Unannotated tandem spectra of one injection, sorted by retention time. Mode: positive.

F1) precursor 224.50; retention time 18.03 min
Peak m/z = 77.0374 79.0513 91.0533 93.0678 133.0917 149.0211 159.0648 165.0512 205.1562 206.1531 217.1049 220.1761 221.1612 222.1120
rel_int = 34 21 24 22 21 100 23 28 81 19 21 30 19 21

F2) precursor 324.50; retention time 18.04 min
Peak m/z = 91.0527 112.8924 114.8910 119.0829 147.0795 148.0813 173.1340 212.2357 301.1407 304.2970 305.3016 312.3169 314.3433 317.1159
rel_int = 17 12 10 17 100 14 9 10 10 55 14 14 9 9

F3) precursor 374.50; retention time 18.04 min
Peak m/z = 112.8940 129.0522 147.0796 149.0232 345.2662 351.2073 354.2635 355.0654 355.2112 363.2836 365.1478 368.2005 371.1098 371.2232
rel_int = 29 25 51 100 31 29 41 25 32 30 41 29 41 38

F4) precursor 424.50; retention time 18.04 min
Peak m/z = 85.0286 151.0966 177.1272 319.2854 322.3094 336.3104 357.2400 367.3016 377.2814 395.2939 396.2957 413.3048 414.3074 420.2865
rel_int = 20 29 24 67 35 22 32 29 25 100 34 67 22 20

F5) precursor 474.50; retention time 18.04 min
Peak m/z = 86.0947 104.1053 124.9984 166.0612 184.0727 185.0761 339.2903 429.3344 431.3208 445.1157 447.3443 462.2972 463.3313 464.3417
rel_int = 10 100 21 9 99 10 32 19 8 9 28 12 11 8

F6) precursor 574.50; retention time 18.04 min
Peak m/z = 104.1057 501.2361 502.2397 503.2338 522.3515 560.3066 561.3113 562.3082 563.3123
rel_int = 13 39 10 6 11 100 53 29 9

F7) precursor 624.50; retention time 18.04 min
Peak m/z = 227.1998 355.0706 501.2339 520.3173 544.3341 560.3146 561.3146 610.1843 611.1786 612.1835 615.4357 616.1692 618.2844 621.3569
rel_int = 32 44 19 22 27 100 41 74 60 39 22 38 18 55

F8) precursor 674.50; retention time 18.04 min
Peak m/z = 184.0727 227.2000 341.0198 429.0840 430.0873 520.3177 544.3382 560.3049 561.3159 616.1786 653.4186 657.3564 665.3875 666.3942
rel_int = 38 18 23 26 18 34 20 68 20 23 20 28 100 27

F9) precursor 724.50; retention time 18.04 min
Peak m/z = 184.0731 520.3155 521.3082 560.3082 561.3101 701.3757 701.5604 704.5068 708.3970 709.4122 710.1741 710.4014 711.4030 715.4854
rel_int = 62 33 15 100 31 16 19 23 20 82 22 28 15 20

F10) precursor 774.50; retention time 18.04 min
Peak m/z = 184.0717 560.3073 753.4388 754.4418 755.4482 758.2196 758.5635 759.5671 760.2079 760.5782 761.5836 766.5749 769.4727 770.4939
rel_int = 50 17 13 6 5 6 100 55 5 33 10 6 6 9

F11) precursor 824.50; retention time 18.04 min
Peak m/z = 184.0727 504.3481 520.3145 560.3118 561.3159 806.5533 808.5805 809.5952 810.5952 811.6134 813.4943 820.5345 821.5280 822.5327
rel_int = 35 21 41 100 24 27 32 37 59 24 23 66 36 53

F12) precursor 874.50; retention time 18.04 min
Peak m/z = 501.2356 504.3339 518.3112 520.3171 544.3397 545.3329 560.3119 561.3152 562.3211 854.5142 861.0710 864.5579 865.4556 871.4169
rel_int = 11 15 8 25 36 12 100 33 13 11 9 11 9 21

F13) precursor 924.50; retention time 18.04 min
Peak m/z = 504.3526 505.3522 520.3136 521.3210 522.3533 544.3365 560.3112 561.3202 562.3232 676.3904 770.2798 915.9984 917.5245 921.5032
rel_int = 21 9 46 14 15 51 100 33 15 10 11 19 9 9

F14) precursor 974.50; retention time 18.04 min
Peak m/z = 475.1573 504.3407 505.3398 518.2956 520.3146 521.3141 522.3491 544.3335 545.3388 560.3082 561.3120 562.3051 955.5525 958.5402
rel_int = 8 15 8 8 28 21 23 44 13 100 37 11 8 10

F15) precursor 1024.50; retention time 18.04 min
Peak m/z = 520.3133 521.3141 522.3512 544.3346 545.3416 560.3109 561.3098 562.3124 1003.6995 1004.7018 1005.7186 1012.5908 1017.6666 1022.5998
rel_int = 37 14 28 59 19 100 38 17 52 25 12 13 15 11

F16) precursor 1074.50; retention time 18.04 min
Peak m/z = 520.3245 522.3524 534.2968 544.3373 545.3401 560.3100 561.3115 562.3138 1065.6793 1066.6743 1067.6611 1067.8521 1068.6829 1074.5137
rel_int = 26 9 10 31 13 100 34 14 56 44 16 9 11 11

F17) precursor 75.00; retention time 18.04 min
Peak m/z = 53.0023 55.0539 59.0493 60.0467 60.0795 61.0351 69.0454
rel_int = 14 7 100 8 6 17 20

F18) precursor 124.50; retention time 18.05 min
Peak m/z = 58.0657 59.0494 59.0733 65.0392 72.0815 73.0655 77.0394 91.0563 93.0352 109.0697 118.0859 119.0883 121.0925 122.0965
rel_int = 52 34 17 14 18 15 8 14 7 7 100 13 11 8

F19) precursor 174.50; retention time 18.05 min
Peak m/z = 107.0521 117.0696 121.0285 133.0628 135.0432 136.0436 149.0241 152.1445 158.1553 162.1168 163.0395 163.1262 170.0926 171.1458
rel_int = 21 26 17 28 48 18 72 17 100 16 18 25 31 18

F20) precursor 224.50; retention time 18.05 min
Peak m/z = 91.0553 121.0664 129.0685 149.0229 159.0638 165.0542 177.0533 205.1584 207.1701 210.0988 211.2042 217.1039 219.1791 220.1812
rel_int = 22 22 21 100 27 25 30 86 29 23 19 37 31 34

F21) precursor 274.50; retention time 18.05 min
Peak m/z = 149.0210 150.0231 201.0430 205.0846 253.2126 256.2967 270.3111
rel_int = 100 12 4 6 6 11 10

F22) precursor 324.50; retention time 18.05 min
Peak m/z = 91.0521 112.8930 119.0843 147.0806 148.0820 235.1048 295.2233 304.3003 305.3059 314.3404 316.2898 317.1131 319.2838 321.2423
rel_int = 17 13 15 100 10 13 10 83 18 12 19 11 29 10

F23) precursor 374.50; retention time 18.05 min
Peak m/z = 112.8954 133.0970 147.0798 148.0833 149.0223 267.0049 321.2699 341.0935 347.3026 353.2177 354.2444 359.3262 367.2670 371.1086
rel_int = 24 28 46 30 100 22 30 30 33 23 33 26 27 25

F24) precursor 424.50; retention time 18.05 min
Peak m/z = 151.0963 266.2800 269.1891 319.2847 322.3086 336.3152 357.2429 367.2968 377.2790 395.2944 396.2936 401.3277 413.3050 414.3102
rel_int = 19 20 14 67 19 15 26 26 20 100 25 15 53 19

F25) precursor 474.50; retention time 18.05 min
Peak m/z = 86.0950 104.1051 105.1086 124.9981 166.0610 184.0717 185.0750 339.2877 341.0175 429.3350 445.1174 447.3431 462.2930 463.3250
rel_int = 13 95 9 24 10 100 10 30 10 20 15 23 15 11

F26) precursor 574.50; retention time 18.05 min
Peak m/z = 104.1052 501.2351 502.2387 503.2340 522.3541 523.3520 560.3076 561.3117 562.3090 563.3127
rel_int = 16 47 21 10 9 4 100 60 33 13

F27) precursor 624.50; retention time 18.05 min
Peak m/z = 227.2001 355.0701 501.2361 544.3323 560.3129 561.3143 562.3046 610.1849 611.1848 612.1846 616.1733 618.2623 621.3568 622.3660
rel_int = 17 28 21 31 100 36 17 41 32 21 26 15 46 15

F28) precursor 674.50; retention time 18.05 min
Peak m/z = 184.0724 227.1996 341.0178 429.0866 501.2351 520.3125 544.3295 560.3113 561.3103 616.1775 657.3831 658.4415 665.3857 666.3990
rel_int = 28 20 21 20 26 39 17 100 26 35 18 18 76 34

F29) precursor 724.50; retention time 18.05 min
Peak m/z = 184.0748 520.3184 544.3430 560.3099 561.3127 701.5566 702.3406 704.5165 705.5197 708.1584 709.4164 710.4269 711.4117 715.4853
rel_int = 43 23 12 100 29 16 17 37 16 13 71 44 13 18

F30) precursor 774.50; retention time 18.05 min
Peak m/z = 184.0723 520.3198 560.3075 561.3135 737.4436 753.4373 758.5690 759.2095 759.5701 760.2318 760.5775 761.5853 769.4716 770.5023
rel_int = 46 5 20 8 5 12 100 5 50 5 34 13 6 6

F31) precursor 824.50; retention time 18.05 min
Peak m/z = 184.0721 504.3345 520.3130 544.3384 560.3087 561.3168 804.5388 806.5631 808.5835 809.5933 810.6004 820.5269 821.5433 822.5310
rel_int = 33 14 26 18 100 28 14 18 34 19 39 71 35 46

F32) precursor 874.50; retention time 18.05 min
Peak m/z = 504.3395 520.3149 521.3137 544.3367 545.3382 560.3101 561.3100 562.3218 853.4894 856.5321 859.6083 864.5928 871.4117 872.4079
rel_int = 8 24 8 41 13 100 27 9 13 9 8 15 14 11

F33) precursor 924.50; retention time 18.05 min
Peak m/z = 475.1493 501.2308 504.3463 505.3445 520.3123 522.3489 544.3362 560.3099 561.3099 562.3152 908.4788 914.0131 915.9577 917.9932
rel_int = 9 8 17 11 36 15 24 100 22 16 8 12 9 11

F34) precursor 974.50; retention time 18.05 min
Peak m/z = 482.3516 501.2371 504.3400 518.2978 520.3113 522.3525 544.3329 545.3324 560.3093 561.3125 562.3073 952.4941 958.5469 972.7026
rel_int = 7 7 15 8 30 27 54 14 100 29 10 7 12 8

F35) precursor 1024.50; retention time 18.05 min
Peak m/z = 518.3162 520.3162 522.3528 523.3541 544.3398 545.3367 560.3126 561.3177 562.3121 1001.6826 1003.6985 1004.7056 1005.7114 1017.6880
rel_int = 8 25 37 15 52 15 100 37 18 17 49 28 9 11

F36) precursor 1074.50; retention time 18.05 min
Peak m/z = 501.2418 520.3165 522.3645 544.3415 545.3414 560.3144 561.3162 562.3205 1056.6720 1064.6490 1065.6902 1066.6919 1067.6931 1068.7074
rel_int = 6 21 6 37 9 100 40 12 7 7 37 31 21 14

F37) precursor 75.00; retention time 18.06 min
Peak m/z = 53.0024 53.0384 59.0501 60.0516 61.0337 69.0450 70.0655
rel_int = 13 6 100 5 14 15 5

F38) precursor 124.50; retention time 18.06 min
Peak m/z = 58.0654 59.0493 59.0719 65.0375 72.0803 73.0642 77.0381 91.0551 93.0346 93.0571 109.0072 114.0937 118.0875 121.0312
rel_int = 66 38 22 26 11 9 13 13 7 10 7 11 100 19

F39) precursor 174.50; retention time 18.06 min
Peak m/z = 65.0377 77.0387 102.0905 133.0652 135.0432 135.1057 149.0219 157.0839 158.0954 158.1514 162.1104 163.0390 169.0865 170.0952
rel_int = 16 16 20 19 43 16 74 17 20 100 30 16 18 22

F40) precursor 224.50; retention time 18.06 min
Peak m/z = 91.0540 93.0685 129.0679 145.1045 149.0223 159.0638 165.0530 177.0538 203.1456 205.1569 217.1054 219.1703 220.1802 222.1166
rel_int = 16 27 25 23 100 20 27 25 16 80 20 18 20 20

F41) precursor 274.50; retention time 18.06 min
Peak m/z = 121.0292 149.0226 150.0254 205.0862 253.2123 256.2983 270.3135
rel_int = 4 100 15 6 6 9 20

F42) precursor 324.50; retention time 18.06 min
Peak m/z = 106.0856 112.8950 135.1179 147.0802 151.0957 287.2016 301.1478 304.3015 305.3055 313.2324 314.3367 316.2835 319.2830 320.2963
rel_int = 17 12 11 99 12 12 14 100 23 11 11 26 14 11

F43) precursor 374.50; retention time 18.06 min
Peak m/z = 147.0780 149.0238 219.1006 321.2588 353.2782 354.2426 355.0746 362.3077 364.2505 365.1506 365.2913 366.3000 367.2974 371.2405
rel_int = 56 100 23 34 22 28 23 23 36 30 31 33 31 35

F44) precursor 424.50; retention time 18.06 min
Peak m/z = 85.0272 133.0864 151.0934 177.1277 266.2823 269.1908 319.2848 322.3121 357.2402 367.2968 377.2806 395.2958 396.2939 413.3034
rel_int = 27 22 27 22 25 29 86 22 38 32 25 100 38 50

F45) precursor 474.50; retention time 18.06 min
Peak m/z = 86.0956 104.1052 105.1083 124.9988 166.0604 181.0260 184.0725 185.0763 240.0976 339.2868 341.0154 429.3328 447.3445 462.3004
rel_int = 16 71 9 26 14 10 100 10 10 23 13 16 14 10

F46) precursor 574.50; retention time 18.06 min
Peak m/z = 104.1064 501.2382 502.2424 503.2380 522.3538 523.3599 560.3102 561.3159 562.3135 563.3146
rel_int = 17 45 14 7 15 6 100 61 30 11

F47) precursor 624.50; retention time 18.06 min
Peak m/z = 221.0885 227.1999 355.0698 485.2708 501.2368 544.3394 560.3131 561.3200 610.1871 611.1908 612.1850 616.1783 618.2872 621.3640
rel_int = 14 20 32 15 16 29 100 39 49 29 20 25 13 34

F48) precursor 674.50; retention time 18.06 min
Peak m/z = 184.0721 227.1999 341.0226 429.0856 520.3192 544.3436 560.3055 561.3188 616.1758 660.4783 662.2751 665.3929 666.3908 667.3794
rel_int = 31 27 21 31 27 20 100 24 28 22 20 96 37 21

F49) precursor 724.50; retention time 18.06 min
Peak m/z = 184.0758 501.2455 520.3233 560.3162 561.3149 703.3399 704.5089 705.5284 708.1768 709.4127 710.4124 711.4338 715.4881 721.2706
rel_int = 41 15 12 100 42 11 42 12 11 68 12 24 18 14

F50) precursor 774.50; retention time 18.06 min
Peak m/z = 184.0743 185.0770 560.3128 737.4533 753.4390 754.4468 758.2312 758.5714 759.5748 760.5815 761.5901 766.5634 769.4673 770.5220
rel_int = 52 6 23 5 10 6 5 100 54 31 12 6 7 5

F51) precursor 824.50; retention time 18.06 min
Peak m/z = 184.0714 520.3116 544.3346 560.3080 561.3160 806.5750 808.5833 809.5786 810.5858 811.5941 814.5195 820.5372 821.5382 822.5370
rel_int = 24 32 26 100 24 22 29 16 41 16 20 29 17 42

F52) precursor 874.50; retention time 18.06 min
Peak m/z = 518.3041 520.3156 522.3508 523.3474 544.3407 545.3405 560.3132 561.3170 562.3162 854.4994 857.5477 860.0614 864.5976 871.4236
rel_int = 6 21 9 6 51 17 100 37 12 9 9 6 6 10

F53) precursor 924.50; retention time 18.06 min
Peak m/z = 482.3547 504.3398 518.3000 520.3175 522.3548 544.3315 545.3395 560.3098 561.3123 562.3094 900.5359 902.0122 908.6334 921.5310
rel_int = 8 16 17 22 17 30 8 100 32 18 6 9 7 9

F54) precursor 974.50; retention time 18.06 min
Peak m/z = 504.3475 518.3054 520.3138 521.3183 522.3499 544.3387 545.3385 560.3134 561.3163 562.3171 958.5617 959.5899 963.7134 964.5135
rel_int = 13 13 27 7 24 39 15 100 37 13 10 6 8 7

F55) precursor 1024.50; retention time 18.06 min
Peak m/z = 482.3666 504.3426 520.3187 522.3571 523.3611 544.3403 545.3425 560.3153 561.3121 562.3137 1001.6861 1002.6730 1003.7070 1004.7184
rel_int = 10 11 27 52 21 47 12 100 30 15 18 20 45 21

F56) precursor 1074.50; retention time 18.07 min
Peak m/z = 520.3160 522.3557 544.3437 545.3427 560.3144 561.3202 562.3165 1055.6693 1062.6196 1065.6969 1066.6824 1067.6980 1071.6665 1072.4407
rel_int = 17 8 30 8 100 37 15 7 9 56 36 20 7 8

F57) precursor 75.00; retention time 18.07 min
Peak m/z = 53.0020 55.0553 56.0492 59.0496 60.0547 61.0305 65.0390 69.0459 70.0652
rel_int = 12 4 5 100 6 7 5 15 7

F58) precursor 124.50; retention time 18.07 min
Peak m/z = 58.0648 59.0485 59.0720 65.0378 72.0799 73.0648 77.0389 79.0530 93.0493 117.0861 118.0853 119.0867 121.0299 121.0863
rel_int = 64 32 19 20 10 17 11 10 15 13 100 20 17 9

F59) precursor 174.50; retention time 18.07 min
Peak m/z = 55.0552 77.0398 93.0622 105.0717 107.0483 121.0270 133.0674 135.0448 149.0232 158.0986 158.1525 162.1108 163.0368 170.0957
rel_int = 21 23 30 22 28 20 21 54 71 24 100 29 25 26

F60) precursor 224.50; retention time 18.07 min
Peak m/z = 129.0699 145.1041 149.0244 159.0648 173.0830 175.1459 177.1286 203.0638 203.1450 204.1324 205.1584 217.1101 219.1737 220.1820
rel_int = 21 15 100 30 19 15 16 15 23 16 88 20 17 28

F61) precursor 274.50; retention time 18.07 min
Peak m/z = 149.0228 150.0261 205.0856 253.2176 256.3005 270.3132
rel_int = 100 11 7 6 9 12

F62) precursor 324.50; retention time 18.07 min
Peak m/z = 91.0518 106.0855 133.0880 147.0790 255.2280 299.2149 303.2226 304.2991 305.2992 307.2464 316.2826 317.2838 319.2853 320.2868
rel_int = 19 15 14 82 14 15 15 100 30 15 64 18 33 14

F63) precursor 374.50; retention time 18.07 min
Peak m/z = 147.0748 149.0210 195.1140 219.1030 266.9963 336.2943 345.2694 353.1926 354.2391 355.0696 360.2851 362.3048 363.1584 371.0965
rel_int = 44 100 34 37 29 37 35 34 44 51 26 27 32 25

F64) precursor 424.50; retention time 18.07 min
Peak m/z = 151.0953 177.1257 266.2832 269.1878 319.2820 322.3065 336.3063 357.2367 367.2994 377.2812 395.2934 396.2944 413.3038 414.3103
rel_int = 16 18 16 16 70 19 18 29 25 24 100 30 56 17

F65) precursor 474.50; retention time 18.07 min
Peak m/z = 86.0971 104.1070 125.0005 166.0632 181.0259 184.0744 240.1015 339.2904 341.0174 429.3362 445.1219 447.3450 462.2956 465.3599
rel_int = 16 100 30 14 17 93 18 25 10 19 8 18 14 8

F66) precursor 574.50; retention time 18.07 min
Peak m/z = 104.1061 501.2386 502.2435 503.2413 522.3583 560.3119 561.3168 562.3138 563.3157
rel_int = 19 51 16 8 9 100 61 37 13

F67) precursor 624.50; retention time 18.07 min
Peak m/z = 227.1980 355.0699 356.0696 485.2643 501.2327 544.3347 545.3353 560.3085 561.3153 610.1750 611.1689 612.1794 616.1767 621.3557
rel_int = 26 37 14 19 26 37 15 100 37 34 16 16 18 32

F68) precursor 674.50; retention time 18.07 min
Peak m/z = 184.0715 227.2016 518.3002 520.3154 544.3320 560.3089 561.3148 562.3112 655.3812 660.4848 665.3846 666.3843 667.3852 671.4611
rel_int = 25 19 19 34 20 100 31 16 16 27 67 29 25 21

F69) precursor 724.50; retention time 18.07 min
Peak m/z = 184.0743 520.3157 560.3124 561.3175 562.3140 702.5700 704.5144 705.5192 706.5231 708.3967 709.4164 710.4168 711.4255 715.4770
rel_int = 36 23 100 33 17 12 27 18 15 12 69 23 16 14

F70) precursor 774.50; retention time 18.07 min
Peak m/z = 184.0738 560.3133 561.3154 562.3155 737.4485 753.4338 754.4466 758.5727 759.5759 760.5847 761.5898 766.1328 769.4789 770.5047
rel_int = 49 24 8 4 5 11 5 100 51 36 13 6 6 5

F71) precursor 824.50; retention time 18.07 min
Peak m/z = 184.0718 520.3113 544.3232 560.3074 561.3074 562.3124 800.5543 808.5716 809.5779 810.5899 811.6094 820.5472 821.5366 822.5350
rel_int = 19 26 27 100 40 13 13 25 18 27 21 43 16 35

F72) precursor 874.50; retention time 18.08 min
Peak m/z = 501.2429 504.3364 518.2976 520.3184 522.3551 544.3339 545.3420 560.3105 561.3144 562.3159 822.5591 858.0781 867.4527 872.4464
rel_int = 6 7 9 12 6 37 13 100 32 11 6 6 7 7

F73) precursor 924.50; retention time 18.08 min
Peak m/z = 475.1536 502.3337 504.3410 505.3432 518.3006 520.3203 521.3195 522.3494 544.3422 545.3392 560.3144 561.3163 562.3146 916.0076
rel_int = 8 14 19 8 16 34 12 13 38 15 100 36 14 9

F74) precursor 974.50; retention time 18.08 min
Peak m/z = 501.2440 504.3413 518.3049 520.3212 522.3574 523.3599 544.3355 545.3407 560.3124 561.3123 562.3128 958.5471 959.5594 961.6796
rel_int = 8 11 13 26 29 6 38 16 100 34 18 14 8 6

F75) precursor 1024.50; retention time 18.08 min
Peak m/z = 518.2990 520.3115 522.3509 523.3621 544.3363 545.3347 560.3098 561.3143 562.3079 1001.6857 1002.6802 1003.7089 1004.7076 1005.7163
rel_int = 9 22 36 11 39 16 100 33 12 28 21 49 23 13

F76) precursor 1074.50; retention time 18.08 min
Peak m/z = 501.2403 518.2993 520.3097 522.3320 544.3365 545.3397 560.3117 561.3101 562.3094 1056.6796 1065.6826 1066.6863 1067.6892 1068.6805
rel_int = 7 7 13 6 32 9 100 36 8 7 69 39 19 10

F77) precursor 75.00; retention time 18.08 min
Peak m/z = 52.9998 58.0294 59.0480 60.0484 60.0770 61.0282 69.0433 72.0797
rel_int = 11 4 100 10 7 15 26 7

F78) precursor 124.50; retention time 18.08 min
Peak m/z = 58.0638 59.0483 59.0711 65.0359 67.0508 72.0786 73.0634 77.0363 91.0539 110.0615 114.0881 118.0847 119.0857 121.0297
rel_int = 52 37 13 20 7 8 10 10 11 8 9 100 10 14

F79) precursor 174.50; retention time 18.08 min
Peak m/z = 81.0692 102.0908 105.0701 107.0503 117.0676 133.0661 135.0438 149.0244 151.1100 158.1542 161.1035 162.1164 163.1248 165.1303
rel_int = 17 15 21 19 26 31 45 45 18 100 21 29 17 15

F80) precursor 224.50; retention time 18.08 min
Peak m/z = 91.0535 93.0700 129.0679 141.0014 149.0242 159.0645 165.0566 205.1585 206.1635 211.1996 214.0903 217.1065 219.1741 220.1827
rel_int = 27 28 29 21 95 38 33 100 20 21 33 24 26 53

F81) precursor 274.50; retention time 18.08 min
Peak m/z = 149.0246 150.0278 205.0855 253.2185 256.3007 270.3168
rel_int = 100 11 7 7 7 11

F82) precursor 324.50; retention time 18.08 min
Peak m/z = 91.0515 106.0860 147.0792 212.2371 255.2285 304.2996 305.3047 307.2373 316.2832 317.2874 319.2881 320.2940 321.1297 321.2478
rel_int = 15 27 100 16 16 79 23 14 61 21 20 18 14 15

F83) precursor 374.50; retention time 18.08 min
Peak m/z = 149.0226 305.2493 316.2862 341.0988 345.2431 354.2408 355.0763 355.2421 361.1901 363.3007 364.2434 365.2767 371.1067 371.3113
rel_int = 100 34 38 41 37 61 56 39 36 47 40 44 34 53

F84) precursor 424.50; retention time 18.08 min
Peak m/z = 177.1252 266.2822 269.1940 319.2839 320.2867 322.3076 336.3104 357.2388 367.2981 377.2815 395.2960 396.2977 413.3042 414.3089
rel_int = 18 28 18 75 18 17 20 38 41 28 100 27 69 21

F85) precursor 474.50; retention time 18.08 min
Peak m/z = 86.0967 104.1062 105.1098 124.9998 166.0623 181.0265 184.0732 240.1002 339.2880 341.0161 429.3357 447.3433 462.2958 463.3176
rel_int = 20 97 10 34 19 25 100 27 23 13 18 18 13 9

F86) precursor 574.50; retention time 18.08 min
Peak m/z = 104.1052 501.2365 502.2404 503.2375 522.3556 523.3566 560.3085 561.3138 562.3141 563.3151
rel_int = 18 52 20 8 13 4 100 64 37 12

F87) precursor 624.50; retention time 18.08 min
Peak m/z = 227.2005 355.0677 356.0723 501.2325 544.3340 560.3135 561.3161 562.3128 610.1816 611.1849 612.1888 616.1770 618.2708 621.3624
rel_int = 15 31 13 16 33 100 34 12 42 24 19 19 13 18

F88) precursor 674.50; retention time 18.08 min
Peak m/z = 184.0721 227.1998 429.0931 501.2343 520.3142 544.3396 560.3090 561.3177 616.1823 660.4882 665.3835 666.3965 671.4490 672.3578
rel_int = 21 20 17 18 22 30 100 27 24 18 82 40 27 19

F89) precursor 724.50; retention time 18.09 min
Peak m/z = 184.0747 501.2344 520.3226 560.3156 561.3170 562.3033 701.5615 704.5208 705.5224 709.4152 710.4144 711.4189 715.4813 720.5472
rel_int = 45 21 17 100 28 20 19 45 21 64 21 24 24 21

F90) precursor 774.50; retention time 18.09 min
Peak m/z = 184.0719 520.3121 560.3099 561.3121 737.4517 753.4296 754.4313 758.5675 759.5699 760.5822 761.5815 770.4911 771.4831
rel_int = 50 5 30 8 6 14 5 100 50 29 13 7 4

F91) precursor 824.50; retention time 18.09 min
Peak m/z = 184.0723 518.2961 520.3142 544.3393 560.3089 561.3154 562.3102 806.5699 808.5835 809.5934 810.5954 811.6055 820.5433 822.5435
rel_int = 19 21 27 26 100 29 16 18 23 13 24 14 35 32

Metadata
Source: Homo sapiens
MS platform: TripleTOF 5600+
Clinical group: NASH without carcinoma
Method: SWATH positive mode
Material: serum
Project: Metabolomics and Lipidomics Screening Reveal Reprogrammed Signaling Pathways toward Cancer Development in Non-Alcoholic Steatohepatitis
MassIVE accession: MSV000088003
